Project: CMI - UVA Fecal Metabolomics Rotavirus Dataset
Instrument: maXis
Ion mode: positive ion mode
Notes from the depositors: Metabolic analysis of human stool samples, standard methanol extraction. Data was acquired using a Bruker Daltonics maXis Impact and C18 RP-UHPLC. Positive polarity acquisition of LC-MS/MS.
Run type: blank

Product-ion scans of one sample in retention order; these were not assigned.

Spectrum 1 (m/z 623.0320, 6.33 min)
146.966 (I=28)
165.949 (I=28)
168.976 (I=32)
182.968 (I=43)
185.952 (I=34)
208.920 (I=28)
212.916 (I=60)
226.922 (I=46)
227.926 (I=30)
228.910 (I=36)
229.922 (I=29)
241.940 (I=37)
244.924 (I=34)
246.925 (I=88)
247.938 (I=39)
259.908 (I=29)
272.929 (I=28)
284.921 (I=28)
289.944 (I=55)
308.945 (I=32)
391.979 (I=36)
455.988 (I=32)
475.995 (I=36)
477.986 (I=28)
521.035 (I=32)
540.008 (I=72)
558.050 (I=28)
623.027 (I=100)

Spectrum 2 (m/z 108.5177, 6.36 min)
85.007 (I=14)
87.003 (I=100)
87.046 (I=10)
88.003 (I=12)
96.008 (I=33)
96.089 (I=10)
97.010 (I=14)
98.015 (I=30)
98.949 (I=6)
106.015 (I=11)

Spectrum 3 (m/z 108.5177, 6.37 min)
75.939 (I=12)
77.999 (I=20)
79.054 (I=8)
83.999 (I=15)
87.004 (I=100)
92.057 (I=15)
95.859 (I=7)
96.012 (I=54)
97.009 (I=35)
98.009 (I=26)
100.009 (I=15)
103.016 (I=16)
105.013 (I=35)
106.012 (I=15)

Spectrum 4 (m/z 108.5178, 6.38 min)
77.001 (I=12)
86.003 (I=9)
87.004 (I=76)
91.904 (I=8)
92.050 (I=8)
96.010 (I=100)
97.008 (I=42)
98.013 (I=33)
105.012 (I=10)
106.013 (I=11)

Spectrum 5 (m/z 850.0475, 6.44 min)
154.997 (I=4)
227.930 (I=5)
319.938 (I=3)
452.926 (I=3)
523.952 (I=5)
563.973 (I=4)
675.975 (I=5)
808.002 (I=100)
809.002 (I=16)
810.027 (I=4)
850.053 (I=11)

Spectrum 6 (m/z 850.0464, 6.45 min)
212.917 (I=6)
228.911 (I=9)
245.938 (I=4)
246.925 (I=5)
319.942 (I=7)
675.980 (I=13)
807.861 (I=3)
807.933 (I=5)
808.001 (I=100)
809.005 (I=19)
850.052 (I=9)

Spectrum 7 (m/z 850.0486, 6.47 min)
140.068 (I=3)
210.917 (I=4)
227.926 (I=9)
232.920 (I=4)
236.959 (I=4)
245.940 (I=3)
246.925 (I=3)
247.926 (I=3)
309.167 (I=3)
543.958 (I=6)
563.969 (I=4)
607.992 (I=3)
635.955 (I=3)
675.976 (I=13)
807.901 (I=5)
808.002 (I=100)
809.007 (I=18)

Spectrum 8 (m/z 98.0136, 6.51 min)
87.004 (I=100)
88.005 (I=50)
90.948 (I=32)
94.022 (I=22)
96.002 (I=22)

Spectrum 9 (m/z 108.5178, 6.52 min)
79.000 (I=17)
82.997 (I=22)
86.004 (I=24)
87.005 (I=100)
88.003 (I=74)
89.907 (I=17)
94.027 (I=20)
94.042 (I=19)
95.023 (I=22)
96.008 (I=31)
97.009 (I=35)
98.011 (I=36)
105.013 (I=26)
106.017 (I=6)
107.014 (I=19)

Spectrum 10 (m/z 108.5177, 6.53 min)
77.999 (I=39)
87.003 (I=35)
88.003 (I=81)
88.023 (I=35)
95.013 (I=27)
96.011 (I=100)
97.008 (I=42)
98.007 (I=42)
107.015 (I=34)

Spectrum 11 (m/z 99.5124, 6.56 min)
78.998 (I=6)
79.992 (I=4)
85.000 (I=5)
85.023 (I=8)
87.003 (I=17)
88.004 (I=51)
89.001 (I=5)
92.950 (I=4)
96.010 (I=15)
97.010 (I=100)
97.031 (I=11)
98.007 (I=55)

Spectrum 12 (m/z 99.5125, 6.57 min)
78.996 (I=3)
79.999 (I=3)
83.998 (I=4)
87.002 (I=7)
88.005 (I=40)
89.002 (I=13)
96.009 (I=10)
97.010 (I=100)
97.078 (I=5)
98.006 (I=27)

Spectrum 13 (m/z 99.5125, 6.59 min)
87.005 (I=9)
88.005 (I=39)
89.003 (I=12)
96.010 (I=11)
97.009 (I=100)
97.973 (I=3)
98.007 (I=34)

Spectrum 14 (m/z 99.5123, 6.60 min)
78.998 (I=10)
79.997 (I=9)
87.003 (I=9)
88.004 (I=29)
88.023 (I=4)
88.998 (I=5)
96.010 (I=16)
96.979 (I=3)
97.010 (I=100)
97.957 (I=3)
98.009 (I=34)

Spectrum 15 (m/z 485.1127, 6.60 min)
137.022 (I=6)
139.894 (I=5)
150.044 (I=6)
177.086 (I=7)
186.938 (I=5)
195.103 (I=5)
208.031 (I=4)
209.086 (I=6)
210.015 (I=5)
224.045 (I=5)
225.053 (I=10)
226.047 (I=12)
227.024 (I=12)
229.035 (I=5)
234.001 (I=7)
283.008 (I=5)
284.063 (I=4)
288.855 (I=5)
299.047 (I=8)
301.062 (I=8)
302.061 (I=7)
344.984 (I=5)
365.952 (I=5)
391.048 (I=4)
416.706 (I=5)
434.104 (I=6)
460.839 (I=6)
485.119 (I=100)

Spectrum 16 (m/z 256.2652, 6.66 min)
88.074 (I=3)
115.966 (I=8)
116.986 (I=11)
117.960 (I=7)
123.044 (I=5)
126.965 (I=10)
133.069 (I=8)
133.972 (I=6)
149.133 (I=8)
156.044 (I=7)
167.946 (I=7)
203.879 (I=8)
210.877 (I=6)
215.887 (I=10)
220.139 (I=24)
233.938 (I=8)
245.060 (I=6)
251.912 (I=11)
256.268 (I=100)

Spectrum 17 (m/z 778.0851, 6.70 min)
86.096 (I=16)
89.065 (I=14)
153.001 (I=18)
161.979 (I=14)
164.960 (I=14)
195.882 (I=15)
209.079 (I=18)
215.975 (I=16)
223.056 (I=14)
225.044 (I=15)
227.001 (I=14)
228.905 (I=29)
243.943 (I=35)
247.988 (I=14)
253.989 (I=18)
294.177 (I=15)
294.762 (I=14)
317.942 (I=14)
327.169 (I=17)
388.005 (I=14)
449.953 (I=18)
480.101 (I=16)
541.970 (I=15)
542.002 (I=19)
579.977 (I=21)
586.540 (I=17)
693.977 (I=100)
699.561 (I=17)

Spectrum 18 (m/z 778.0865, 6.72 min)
81.072 (I=7)
82.072 (I=7)
89.060 (I=14)
95.011 (I=7)
115.074 (I=6)
129.088 (I=9)
133.002 (I=7)
162.965 (I=9)
227.927 (I=11)
243.943 (I=14)
244.949 (I=8)
245.003 (I=6)
249.242 (I=7)
261.951 (I=7)
285.011 (I=7)
317.944 (I=12)
364.408 (I=7)
367.174 (I=7)
409.942 (I=9)
421.993 (I=8)
531.306 (I=8)
541.957 (I=8)
585.701 (I=7)
607.574 (I=7)
693.995 (I=100)
695.001 (I=17)
736.043 (I=25)
737.045 (I=12)

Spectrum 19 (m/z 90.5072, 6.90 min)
79.018 (I=100)
87.970 (I=79)
88.005 (I=97)
89.000 (I=97)

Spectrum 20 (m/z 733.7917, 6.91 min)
86.096 (I=47)
89.060 (I=22)
102.067 (I=17)
105.047 (I=15)
129.102 (I=39)
133.088 (I=17)
168.106 (I=14)
176.037 (I=32)
177.115 (I=18)
179.029 (I=15)
213.092 (I=14)
219.084 (I=23)
228.136 (I=18)
258.147 (I=16)
259.146 (I=16)
290.982 (I=16)
296.145 (I=18)
296.196 (I=17)
371.025 (I=19)
398.318 (I=19)
440.763 (I=17)
443.234 (I=43)
565.528 (I=42)
604.641 (I=16)
620.071 (I=16)
657.421 (I=15)
730.264 (I=15)
733.789 (I=100)

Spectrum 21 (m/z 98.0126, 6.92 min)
78.934 (I=16)
87.003 (I=43)
88.004 (I=100)
94.959 (I=7)
96.007 (I=52)

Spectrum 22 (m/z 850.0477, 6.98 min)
155.980 (I=3)
167.939 (I=3)
227.929 (I=10)
229.920 (I=3)
245.931 (I=4)
248.916 (I=5)
299.929 (I=4)
319.940 (I=5)
328.965 (I=3)
331.957 (I=3)
348.975 (I=3)
543.957 (I=7)
563.975 (I=6)
655.990 (I=7)
675.979 (I=12)
765.953 (I=3)
808.001 (I=100)
809.006 (I=17)
850.044 (I=10)

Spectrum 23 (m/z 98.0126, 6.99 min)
77.997 (I=23)
87.005 (I=100)
88.004 (I=47)
89.003 (I=25)
92.002 (I=21)
93.038 (I=14)
96.010 (I=22)

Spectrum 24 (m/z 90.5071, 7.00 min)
88.006 (I=92)
88.504 (I=100)
88.523 (I=87)

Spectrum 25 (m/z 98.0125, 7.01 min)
78.998 (I=13)
82.900 (I=27)
84.942 (I=10)
87.003 (I=71)
88.004 (I=67)
89.000 (I=15)
96.009 (I=52)
96.097 (I=6)
98.013 (I=100)

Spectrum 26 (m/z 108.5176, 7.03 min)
77.999 (I=38)
86.005 (I=59)
87.005 (I=82)
88.002 (I=24)
89.008 (I=21)
89.039 (I=28)
93.958 (I=20)
96.010 (I=22)
97.008 (I=64)
98.014 (I=100)
98.865 (I=6)
99.010 (I=18)
101.008 (I=30)
106.014 (I=25)
107.012 (I=42)

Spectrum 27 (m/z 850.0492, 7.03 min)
125.004 (I=4)
155.001 (I=4)
158.198 (I=4)
163.947 (I=4)
169.999 (I=4)
192.222 (I=6)
225.928 (I=4)
231.895 (I=5)
245.932 (I=5)
246.921 (I=14)
248.916 (I=10)
293.795 (I=4)
300.051 (I=4)
306.932 (I=4)
310.037 (I=5)
315.943 (I=4)
391.944 (I=5)
435.043 (I=4)
448.777 (I=4)
523.961 (I=6)
543.966 (I=10)
563.975 (I=8)
583.977 (I=6)
675.983 (I=16)
807.930 (I=5)
808.002 (I=100)
809.006 (I=23)
810.021 (I=5)

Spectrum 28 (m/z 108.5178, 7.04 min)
82.067 (I=18)
86.004 (I=14)
87.004 (I=36)
94.011 (I=18)
96.009 (I=65)
97.009 (I=100)
98.012 (I=100)
105.012 (I=15)
106.014 (I=58)
107.013 (I=29)

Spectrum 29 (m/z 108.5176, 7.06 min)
80.940 (I=11)
86.973 (I=11)
87.003 (I=17)
94.012 (I=15)
95.011 (I=17)
96.982 (I=18)
97.010 (I=52)
98.010 (I=37)
105.946 (I=7)
106.014 (I=100)

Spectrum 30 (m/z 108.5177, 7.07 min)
76.944 (I=16)
77.999 (I=28)
78.999 (I=34)
79.040 (I=10)
87.003 (I=100)
88.005 (I=49)
96.013 (I=22)
97.010 (I=97)
98.012 (I=61)
98.954 (I=16)
99.014 (I=14)
100.014 (I=25)
105.983 (I=19)
106.015 (I=75)
106.083 (I=11)
107.012 (I=40)

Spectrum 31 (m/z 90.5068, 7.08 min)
79.000 (I=31)
83.996 (I=89)
87.005 (I=100)
88.004 (I=69)
89.004 (I=43)

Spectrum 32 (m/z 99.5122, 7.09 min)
77.999 (I=4)
78.998 (I=4)
87.004 (I=4)
88.004 (I=55)
96.010 (I=10)
97.010 (I=100)
98.008 (I=37)

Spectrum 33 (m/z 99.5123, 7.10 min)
78.998 (I=9)
79.998 (I=8)
87.002 (I=3)
88.005 (I=43)
89.003 (I=17)
96.008 (I=12)
97.010 (I=100)
98.006 (I=27)

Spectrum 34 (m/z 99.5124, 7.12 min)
88.004 (I=41)
89.002 (I=14)
96.012 (I=5)
97.010 (I=100)
98.006 (I=19)

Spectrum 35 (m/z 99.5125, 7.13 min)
78.998 (I=5)
83.997 (I=4)
88.004 (I=40)
89.002 (I=13)
97.009 (I=100)
98.008 (I=13)

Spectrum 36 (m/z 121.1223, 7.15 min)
79.076 (I=38)
80.929 (I=47)
81.072 (I=46)
88.004 (I=78)
88.023 (I=42)
93.044 (I=35)
95.015 (I=24)
97.007 (I=78)
97.032 (I=42)
98.009 (I=35)
98.940 (I=26)
100.012 (I=100)
103.954 (I=35)
106.011 (I=79)
107.014 (I=69)
115.966 (I=88)
118.973 (I=25)

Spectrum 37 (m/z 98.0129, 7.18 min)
86.998 (I=45)
87.101 (I=51)
87.915 (I=60)
88.004 (I=100)
96.010 (I=100)

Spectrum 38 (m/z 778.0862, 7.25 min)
101.993 (I=12)
141.092 (I=10)
165.066 (I=9)
205.923 (I=14)
211.137 (I=9)
228.914 (I=9)
239.097 (I=11)
245.936 (I=9)
297.097 (I=10)
339.311 (I=9)
340.285 (I=10)
355.185 (I=10)
397.286 (I=8)
401.951 (I=9)
433.361 (I=11)
435.037 (I=8)
463.259 (I=8)
469.124 (I=10)
507.702 (I=9)
561.971 (I=11)
590.929 (I=8)
607.855 (I=13)
693.992 (I=100)
735.417 (I=9)
736.027 (I=14)
736.071 (I=19)
775.371 (I=9)
778.097 (I=9)

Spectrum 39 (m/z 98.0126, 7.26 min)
79.995 (I=21)
84.004 (I=14)
87.005 (I=100)
88.004 (I=69)
89.001 (I=14)
92.996 (I=13)

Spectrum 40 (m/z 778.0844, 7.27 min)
83.087 (I=13)
113.058 (I=12)
143.953 (I=16)
153.007 (I=13)
158.064 (I=14)
184.077 (I=12)
215.055 (I=13)
225.908 (I=20)
230.868 (I=14)
241.947 (I=13)
243.939 (I=13)
274.992 (I=14)
303.024 (I=12)
355.085 (I=17)
371.113 (I=13)
415.033 (I=13)
429.083 (I=13)
429.953 (I=29)
482.699 (I=14)
515.734 (I=13)
531.700 (I=13)
578.760 (I=17)
605.551 (I=18)
659.827 (I=14)
693.987 (I=100)
736.055 (I=32)
737.075 (I=17)
774.807 (I=16)

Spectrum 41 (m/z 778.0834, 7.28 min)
124.991 (I=13)
131.064 (I=10)
157.085 (I=11)
172.957 (I=12)
177.930 (I=10)
209.116 (I=10)
221.144 (I=10)
223.944 (I=14)
225.927 (I=19)
266.933 (I=11)
342.669 (I=11)
350.944 (I=10)
361.017 (I=10)
375.150 (I=11)
378.800 (I=10)
412.749 (I=13)
449.963 (I=19)
540.592 (I=15)
555.194 (I=11)
562.982 (I=13)
563.669 (I=11)
603.529 (I=18)
693.994 (I=100)
694.997 (I=13)
736.025 (I=30)
737.031 (I=19)
760.632 (I=12)
773.924 (I=11)

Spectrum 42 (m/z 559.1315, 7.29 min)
115.960 (I=4)
167.058 (I=4)
172.898 (I=4)
208.036 (I=7)
209.117 (I=4)
223.063 (I=10)
224.050 (I=7)
225.043 (I=12)
227.031 (I=4)
229.025 (I=4)
229.881 (I=4)
255.831 (I=4)
270.773 (I=4)
277.223 (I=4)
281.051 (I=4)
284.035 (I=4)
285.021 (I=6)
288.014 (I=4)
299.057 (I=6)
301.059 (I=8)
355.069 (I=6)
357.074 (I=10)
357.817 (I=4)
373.106 (I=5)
404.247 (I=4)
459.371 (I=4)
537.025 (I=4)
559.132 (I=100)

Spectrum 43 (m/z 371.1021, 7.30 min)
77.005 (I=11)
91.057 (I=41)
98.961 (I=13)
99.064 (I=18)
101.040 (I=11)
128.913 (I=12)
149.062 (I=13)
166.097 (I=16)
186.101 (I=16)
186.981 (I=11)
207.027 (I=13)
222.933 (I=13)
253.152 (I=13)
253.944 (I=11)
267.007 (I=16)
268.974 (I=45)
275.165 (I=12)
280.963 (I=13)
285.010 (I=100)
290.936 (I=13)
299.063 (I=35)
303.020 (I=34)
304.029 (I=14)
311.265 (I=11)
331.307 (I=21)
355.073 (I=76)
356.073 (I=32)
357.058 (I=16)

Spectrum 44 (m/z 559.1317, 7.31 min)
191.005 (I=2)
207.034 (I=3)
209.026 (I=3)
223.066 (I=4)
225.047 (I=6)
226.047 (I=5)
250.998 (I=2)
253.138 (I=2)
281.053 (I=2)
283.037 (I=2)
286.021 (I=2)
288.017 (I=3)
300.068 (I=4)
301.050 (I=3)
321.910 (I=2)
355.077 (I=5)
356.074 (I=4)
357.071 (I=5)
358.069 (I=3)
362.036 (I=3)
371.105 (I=3)
372.098 (I=3)
373.096 (I=7)
375.076 (I=2)
435.103 (I=2)
448.134 (I=2)
501.320 (I=2)
559.134 (I=100)

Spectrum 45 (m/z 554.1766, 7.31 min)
91.057 (I=11)
95.011 (I=16)
149.047 (I=10)
207.035 (I=24)
208.037 (I=14)
209.009 (I=12)
223.065 (I=91)
224.065 (I=16)
225.044 (I=100)
226.043 (I=28)
227.035 (I=12)
267.000 (I=30)
268.996 (I=9)
281.049 (I=11)
283.036 (I=12)
285.011 (I=38)
297.082 (I=11)
299.063 (I=54)
300.069 (I=18)
355.072 (I=86)
356.069 (I=31)
357.070 (I=16)
359.036 (I=10)
371.105 (I=84)
372.109 (I=14)
373.094 (I=20)
374.095 (I=10)
537.003 (I=11)

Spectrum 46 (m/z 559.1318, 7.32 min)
99.084 (I=1)
150.096 (I=1)
193.001 (I=1)
208.871 (I=1)
209.026 (I=2)
223.069 (I=2)
224.064 (I=2)
225.060 (I=6)
226.044 (I=5)
227.042 (I=2)
267.002 (I=2)
287.007 (I=2)
299.075 (I=1)
300.065 (I=2)
301.057 (I=5)
302.058 (I=1)
337.739 (I=1)
355.070 (I=4)
356.073 (I=3)
357.071 (I=7)
358.064 (I=2)
361.029 (I=1)
371.101 (I=2)
372.108 (I=4)
373.099 (I=6)
374.110 (I=2)
431.085 (I=1)
559.130 (I=100)

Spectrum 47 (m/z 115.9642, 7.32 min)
92.947 (I=17)
115.964 (I=100)

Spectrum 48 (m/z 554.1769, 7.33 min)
91.061 (I=9)
191.003 (I=13)
207.033 (I=21)
209.012 (I=20)
223.064 (I=79)
224.069 (I=8)
225.044 (I=100)
226.043 (I=17)
227.024 (I=13)
248.988 (I=15)
265.019 (I=10)
267.004 (I=17)
268.976 (I=9)
281.052 (I=24)
283.034 (I=10)
285.009 (I=18)
297.087 (I=15)
299.063 (I=41)
300.062 (I=14)
355.073 (I=86)
356.074 (I=31)
357.066 (I=18)
358.070 (I=7)
359.033 (I=12)
371.102 (I=53)
372.107 (I=15)
373.095 (I=20)
551.503 (I=10)

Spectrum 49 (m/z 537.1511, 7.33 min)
149.045 (I=6)
191.002 (I=14)
207.035 (I=25)
209.010 (I=20)
209.030 (I=7)
223.062 (I=45)
225.043 (I=90)
226.041 (I=10)
227.028 (I=10)
227.047 (I=11)
248.041 (I=6)
250.970 (I=13)
267.000 (I=34)
268.002 (I=13)
270.973 (I=8)
283.033 (I=12)
285.012 (I=60)
286.008 (I=13)
297.088 (I=12)
299.065 (I=42)
300.067 (I=12)
301.066 (I=10)
355.070 (I=100)
356.073 (I=45)
357.072 (I=6)
371.101 (I=51)
373.081 (I=12)
374.084 (I=6)

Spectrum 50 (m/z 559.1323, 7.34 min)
207.037 (I=3)
210.010 (I=3)
223.063 (I=4)
224.067 (I=4)
225.044 (I=6)
226.051 (I=3)
267.011 (I=2)
267.995 (I=3)
268.998 (I=2)
269.962 (I=2)
281.047 (I=3)
286.013 (I=3)
287.013 (I=2)
298.087 (I=2)
299.068 (I=2)
300.057 (I=3)
301.064 (I=5)
303.055 (I=3)
355.071 (I=4)
356.080 (I=3)
357.066 (I=5)
358.074 (I=2)
359.068 (I=2)
371.108 (I=2)
373.098 (I=4)
374.095 (I=2)
403.245 (I=2)
559.131 (I=100)

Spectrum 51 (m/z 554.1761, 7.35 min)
95.011 (I=9)
115.964 (I=11)
191.003 (I=11)
207.030 (I=22)
209.013 (I=15)
223.065 (I=100)
224.065 (I=21)
225.044 (I=56)
227.034 (I=9)
266.024 (I=10)
266.999 (I=10)
268.978 (I=8)
281.051 (I=11)
285.013 (I=17)
297.079 (I=15)
299.062 (I=41)
300.067 (I=15)
301.064 (I=12)
355.073 (I=84)
356.074 (I=31)
357.070 (I=7)
359.032 (I=9)
371.102 (I=61)
372.104 (I=29)
373.098 (I=24)
536.995 (I=11)
537.986 (I=8)
551.506 (I=8)
